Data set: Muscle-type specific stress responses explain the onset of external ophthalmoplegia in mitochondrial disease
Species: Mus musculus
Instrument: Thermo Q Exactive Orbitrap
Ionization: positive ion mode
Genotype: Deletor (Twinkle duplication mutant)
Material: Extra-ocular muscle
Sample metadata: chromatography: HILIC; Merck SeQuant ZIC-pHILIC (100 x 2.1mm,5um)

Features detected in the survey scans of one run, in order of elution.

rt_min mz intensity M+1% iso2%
2.29 399.250 1.7e6 22 -
2.29 282.251 1.3e6 - -
2.29 331.248 8.8e5 - -
2.29 444.332 8.7e5 - -
2.29 149.023 8.2e5 - -
2.29 356.288 7.4e5 - -
2.29 353.268 4.2e5 - -
2.29 353.305 3.7e5 - -
2.29 71.085 3.1e5 - -
2.29 608.561 2.6e5 - -
2.31 314.269 2.4e6 - -
2.31 332.279 1.7e6 - -
2.31 316.248 1.5e6 - -
2.31 302.269 1.2e6 - -
2.31 334.310 1.1e6 - -
2.31 458.347 1.0e6 - -
2.31 482.405 8.9e5 - -
2.31 414.321 7.3e5 - -
2.31 265.252 6.7e5 - -
2.31 235.205 6.5e5 - -
2.31 249.185 6.5e5 - -
2.31 309.279 6.3e5 - -
2.31 526.313 6.1e5 - -
2.31 396.260 5.6e5 - -
2.31 326.305 5.1e5 - -
2.31 424.363 4.7e5 - -
2.31 356.234 4.7e5 - -
2.31 404.301 4.5e5 - -
2.31 270.214 4.3e5 - -
2.31 411.310 3.8e5 - -
2.31 318.300 3.5e5 - -
2.31 367.284 2.9e5 - -
2.31 332.316 2.9e5 - -
2.33 315.253 2.2e6 24 -
2.33 283.263 2.2e6 - -
2.33 311.221 2.2e6 19 -
2.33 450.379 2.0e6 24 -
2.33 277.216 1.7e6 - -
2.33 420.332 1.7e6 36 -
2.33 253.180 1.6e6 - -
2.33 354.336 1.5e6 23 -
2.33 243.195 1.5e6 - -
2.33 462.342 1.5e6 - -
2.33 328.284 1.5e6 - -
2.33 358.259 1.3e6 - -
2.33 344.243 1.3e6 - -
2.33 360.274 1.2e6 - -
2.33 647.644 1.2e6 - -
2.33 460.254 1.0e6 - -
2.33 346.258 1.0e6 - -
2.33 438.378 8.8e5 - -
2.33 246.152 8.6e5 - -
2.33 431.247 7.5e5 - -
2.33 306.243 7.3e5 - -
2.33 408.279 6.9e5 - -
2.33 337.274 6.7e5 - -
2.33 337.201 6.7e5 - -
2.33 502.374 6.5e5 - -
2.33 352.222 6.4e5 - -
2.33 456.297 6.3e5 - -
2.33 311.186 5.7e5 - -
2.33 337.237 5.7e5 - -
2.33 412.290 5.6e5 - -
2.33 402.321 5.5e5 - -
2.33 340.248 5.2e5 - -
2.33 404.264 5.1e5 - -
2.33 329.232 4.7e5 - -
2.33 418.316 4.6e5 - -
2.33 380.183 4.5e5 - -
2.33 368.316 4.4e5 - -
2.35 346.295 2.2e6 23 -
2.35 317.269 1.8e6 - -
2.35 362.291 1.7e6 - -
2.35 299.222 1.6e6 - -
2.35 271.190 1.5e6 - -
2.35 359.315 1.5e6 - -
2.35 357.300 1.3e6 - -
2.35 295.263 1.3e6 - -
2.35 381.202 1.2e6 - -
2.35 350.326 1.1e6 - -
2.35 288.217 1.1e6 - -
2.35 257.211 9.9e5 - -
2.35 297.279 9.8e5 - -
2.35 339.208 9.8e5 - -
2.35 229.180 9.7e5 - -
2.35 341.232 9.2e5 - -
2.35 394.352 9.0e5 - -
2.35 370.258 8.7e5 - -
2.35 339.289 8.6e5 - -
2.35 343.248 8.4e5 - -
2.35 300.289 8.3e5 - -
2.35 347.279 8.2e5 - -
2.35 325.139 8.0e5 - -
2.35 300.217 7.9e5 - -
2.35 291.195 7.5e5 - -
2.35 275.200 7.0e5 - -
2.35 370.331 6.2e5 - -
2.35 339.253 6.1e5 - -
2.35 319.300 5.3e5 - -
2.35 442.337 5.2e5 - -
2.35 311.294 5.2e5 - -
2.35 498.319 5.1e5 - -
2.35 350.232 4.8e5 - -
2.35 318.264 4.7e5 - -
2.35 342.227 4.5e5 - -
2.35 350.305 4.3e5 - -
2.35 75.074 4.3e5 - -
2.35 378.264 4.2e5 - -
2.37 372.347 2.4e6 - -
2.37 293.211 1.7e6 - -
2.37 368.264 1.4e6 - -
2.37 255.232 1.4e6 - -
2.37 286.238 1.4e6 - -
2.37 446.348 1.0e6 - -
2.37 342.264 1.0e6 - -
2.37 282.279 9.3e5 - -
2.37 328.248 9.3e5 - -
2.37 422.347 8.3e5 - -
2.37 344.222 8.1e5 - -
2.37 341.305 8.1e5 - -
2.37 308.222 8.1e5 - -
2.37 354.285 7.7e5 - -
2.37 324.225 7.4e5 - -
2.37 339.217 7.2e5 - -
2.37 321.315 6.8e5 - -
2.37 370.295 6.5e5 - -
2.37 321.242 6.1e5 - -
2.37 673.660 5.5e5 - -
2.37 415.341 4.9e5 - -
2.37 366.204 4.9e5 - -
2.37 437.265 4.8e5 - -
2.37 294.264 4.8e5 - -
2.37 429.321 4.7e5 - -
2.37 312.253 4.7e5 - -
2.37 299.185 4.7e5 - -
2.37 437.374 4.6e5 - -
2.37 380.337 4.6e5 - -
2.37 342.300 4.5e5 - -
2.37 334.295 4.4e5 - -
2.37 340.212 4.3e5 - -
2.37 326.269 4.1e5 - -
2.37 410.276 4.0e5 - -
2.38 257.175 1.9e6 - -
2.38 283.227 1.8e6 24 -
2.38 272.186 1.8e6 - -
2.38 345.263 1.7e6 - -
2.38 278.248 1.5e6 - -
2.38 309.206 1.4e6 - -
2.38 338.217 1.4e6 - -
2.38 281.211 1.2e6 - -
2.38 272.258 1.1e6 - -
2.38 269.247 1.1e6 - -
2.38 308.295 9.5e5 - -
2.38 287.222 9.1e5 - -
2.38 300.700 9.1e5 - -
2.38 318.227 8.9e5 - -
2.38 321.206 8.0e5 - -
2.38 338.232 7.8e5 - -
2.38 300.253 7.6e5 - -
2.38 293.247 7.0e5 - -
2.38 305.211 6.3e5 - -
2.38 446.238 6.2e5 - -
2.38 327.216 6.1e5 - -
2.38 377.345 5.9e5 - -
2.38 374.254 5.9e5 - -
2.38 301.201 5.8e5 - -
2.38 307.190 5.7e5 - -
2.38 292.227 5.5e5 - -
2.38 364.248 5.2e5 - -
2.38 482.324 5.1e5 - -
2.38 324.290 4.8e5 - -
2.38 388.306 4.5e5 - -
2.38 463.345 4.3e5 - -
2.38 284.295 4.2e5 - -
2.40 375.310 1.6e6 - -
2.40 349.314 1.5e6 - -
2.40 331.204 1.3e6 - -
2.40 251.200 1.2e6 - -
2.40 280.103 1.2e6 - -
2.40 287.109 1.1e6 - -
2.40 304.212 9.9e5 - -
2.40 279.159 9.7e5 - -
2.40 267.232 9.3e5 - -
2.40 362.281 8.4e5 - -
2.40 394.255 7.9e5 - -
2.40 336.311 7.8e5 - -
2.40 404.227 7.5e5 - -
2.40 362.254 7.5e5 - -
2.40 265.216 7.3e5 - -
2.40 376.269 6.4e5 - -
2.40 324.202 6.0e5 - -
2.40 295.190 6.0e5 - -
2.40 261.133 5.9e5 - -
2.40 307.263 5.7e5 - -
2.40 427.305 5.0e5 - -
2.40 403.305 4.6e5 - -
2.40 354.227 4.4e5 - -
2.40 278.211 4.3e5 - -
2.40 306.300 4.2e5 - -
2.40 329.153 4.2e5 - -
